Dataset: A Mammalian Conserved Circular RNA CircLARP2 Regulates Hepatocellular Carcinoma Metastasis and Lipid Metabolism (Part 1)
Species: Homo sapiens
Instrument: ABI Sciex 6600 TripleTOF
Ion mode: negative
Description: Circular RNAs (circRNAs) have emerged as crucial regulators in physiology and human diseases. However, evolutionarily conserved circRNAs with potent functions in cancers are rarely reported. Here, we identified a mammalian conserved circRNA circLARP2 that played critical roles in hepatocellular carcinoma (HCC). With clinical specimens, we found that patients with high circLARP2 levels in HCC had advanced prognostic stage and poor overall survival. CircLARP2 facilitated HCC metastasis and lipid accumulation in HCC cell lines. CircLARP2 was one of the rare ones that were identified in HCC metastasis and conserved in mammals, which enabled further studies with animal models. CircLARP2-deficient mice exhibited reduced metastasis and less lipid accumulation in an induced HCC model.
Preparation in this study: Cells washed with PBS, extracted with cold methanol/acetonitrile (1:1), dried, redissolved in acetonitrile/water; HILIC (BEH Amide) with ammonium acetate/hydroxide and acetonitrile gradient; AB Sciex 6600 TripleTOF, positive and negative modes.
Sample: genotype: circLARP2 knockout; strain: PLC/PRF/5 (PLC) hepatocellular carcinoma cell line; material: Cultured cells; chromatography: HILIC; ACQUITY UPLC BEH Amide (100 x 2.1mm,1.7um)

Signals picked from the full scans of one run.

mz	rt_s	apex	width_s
953.6982	825	1.1e6	7
1102.7028	825	8.3e5	5
632.6008	825	7.8e5	6
1148.7040	825	7.2e5	5
862.6577	825	5.8e5	8
854.6682	825	5.5e5	8
787.6734	825	1.7e5	7
884.6802	825	1.6e5	12
1070.7115	825	1.5e5	5
1015.6693	825	1.5e5	5
245.9842	825	1.0e5	37
255.2336	825	9.8e4	6
825.6889	826	1.0e6	7
759.6091	826	3.1e5	19
236.1057	826	1.9e5	41
1757.3626	826	1.6e5	6
641.5383	827	1.0e6	6
964.7046	827	2.4e5	13
785.6214	827	1.8e5	6
1456.2342	828	5.5e5	6
1700.4015	828	4.4e5	5
1729.3826	829	3.2e5	9
1754.4142	829	2.7e5	5
1597.3030	829	2.5e5	5
1754.9147	829	2.4e5	6
1005.6210	829	2.3e5	13
1182.8126	830	7.5e5	7
859.2040	830	6.1e5	7
859.2570	830	6.1e5	6
1235.8399	830	2.2e5	18
215.0506	830	1.5e5	8
829.6565	830	1.4e5	12
851.6651	831	6.1e5	14
1674.8885	831	4.4e5	7
874.6366	832	2.8e5	8
1703.3753	832	2.7e5	8
939.6929	832	2.2e5	7
903.7187	832	1.8e5	8
1508.2599	832	1.5e5	6
667.5545	833	2.8e5	11
